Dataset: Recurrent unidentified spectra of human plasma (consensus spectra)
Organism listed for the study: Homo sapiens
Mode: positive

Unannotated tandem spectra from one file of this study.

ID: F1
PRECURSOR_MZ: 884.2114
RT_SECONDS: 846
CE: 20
80.948|3.7
157.108|4.0
178.228|2.6
402.257|3.3
410.714|5.2
411.215|3.0
475.235|5.9
745.887|3.3
746.389|1.8
773.395|2.3
802.932|1.7
868.461|1.6
868.468|1.7
868.713|6.2
868.958|2.2
879.707|6.4
879.958|12.7
880.209|14.6
880.461|9.3
880.708|10.6
880.969|1.6
884.210|100.0

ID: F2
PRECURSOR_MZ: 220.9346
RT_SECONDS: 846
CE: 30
55.934|23.3
56.965|68.1
57.070|12.6
58.065|10.5
84.960|50.7
89.060|13.2
90.977|95.6
97.991|21.4
102.970|14.6
114.971|100.0
116.002|46.3
132.982|14.1
134.012|83.4
137.988|13.5
152.023|25.7
155.933|12.7
166.988|15.7
174.985|90.9
175.028|26.7
197.012|16.4
198.001|44.3
215.023|18.1

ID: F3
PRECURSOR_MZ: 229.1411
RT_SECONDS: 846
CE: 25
56.964|4.2
84.959|9.9
88.952|9.6
114.971|4.8
115.964|11.1
119.975|9.5
120.975|3.8
121.972|12.5
133.974|6.7
134.012|4.8
147.989|4.4
163.940|5.8
164.915|6.9
166.000|11.6
178.934|4.8
181.951|6.3
182.926|6.2
183.091|6.8
185.096|8.7
206.928|6.1
224.939|6.9
229.142|100.0

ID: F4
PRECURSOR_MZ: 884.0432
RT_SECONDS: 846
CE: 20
70.062|21.4
136.072|49.7
137.076|3.8
165.052|12.7
172.069|4.5
182.078|100.0
183.082|9.3
193.094|10.5
202.079|9.0
239.100|76.1
240.104|8.2
259.101|19.7
296.121|23.3
335.133|4.3
353.143|26.0
354.146|4.3
422.165|4.3
440.176|43.4
441.179|9.5
880.642|4.8
880.842|5.9
881.042|5.7

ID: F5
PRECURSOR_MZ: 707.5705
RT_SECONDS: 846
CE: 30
84.045|7.2
84.081|15.1
86.097|66.6
101.071|8.7
102.055|25.0
129.103|31.8
155.082|20.6
157.109|11.7
173.092|89.5
201.087|100.0
202.091|8.4
240.135|7.0
242.150|13.6
314.171|10.3
402.257|8.4
410.714|6.7
449.226|9.2
641.337|9.3
664.329|9.6
673.335|15.7
673.837|13.5
684.853|10.2

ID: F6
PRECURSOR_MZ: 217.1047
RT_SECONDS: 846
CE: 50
55.934|100.0
56.965|14.4
60.044|5.7
71.929|3.3
72.937|16.8
74.931|4.4
84.960|6.0
90.948|25.3
104.987|13.2
107.950|3.0
108.958|6.2
113.964|6.1
114.971|46.9
118.942|2.9
125.961|6.0
131.974|6.2
132.982|6.6
135.945|3.3
136.953|5.9
137.987|7.2
148.977|7.2
153.956|5.6

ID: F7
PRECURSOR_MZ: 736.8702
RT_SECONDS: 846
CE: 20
60.042|8.7
70.062|98.0
72.078|7.4
136.073|50.8
145.058|6.7
165.052|16.6
182.079|100.0
183.082|8.5
193.095|8.0
202.080|16.9
239.100|56.5
240.132|7.4
259.102|21.0
296.122|14.6
353.144|15.0
382.171|6.5
440.176|24.7
715.561|8.4
715.760|7.5
734.771|7.7
734.971|10.9
735.172|12.2

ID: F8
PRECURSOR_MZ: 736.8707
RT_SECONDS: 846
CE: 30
60.042|7.6
70.062|100.0
72.078|37.3
87.053|7.6
115.048|5.1
136.073|60.1
145.058|9.0
165.052|29.0
182.079|78.0
183.082|7.2
193.095|16.5
202.080|10.5
239.100|39.6
240.104|5.0
240.132|14.4
259.102|8.9
268.127|6.5
296.122|8.0
337.149|7.7
353.144|6.1
440.177|6.4
497.198|5.7

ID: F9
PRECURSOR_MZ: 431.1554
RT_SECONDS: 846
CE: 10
234.944|1.2
385.243|0.9
415.254|2.6
431.155|100.0

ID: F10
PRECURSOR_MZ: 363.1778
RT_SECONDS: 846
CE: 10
226.951|2.7
290.183|0.6
333.205|0.5
339.220|0.8
344.217|0.6
363.177|100.0

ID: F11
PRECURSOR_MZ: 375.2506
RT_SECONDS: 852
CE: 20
72.079|0.7
80.946|2.1
82.943|0.7
90.975|1.1
232.927|1.7
245.924|1.3
250.938|1.2
264.872|0.9
287.885|0.6
333.852|1.7
334.159|3.4
335.165|1.7
352.113|0.6
375.250|100.0

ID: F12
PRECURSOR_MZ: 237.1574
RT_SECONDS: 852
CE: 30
55.054|0.5
55.935|3.2
56.050|2.1
56.965|0.8
57.070|0.7
67.054|0.5
69.070|0.8
81.070|0.8
83.086|0.6
84.960|0.6
91.054|0.5
95.086|0.8
104.071|2.4
105.073|0.7
114.971|0.8
133.105|1.2
135.084|0.5
169.933|5.5
203.938|1.5
213.923|3.0
220.133|0.8
237.157|100.0
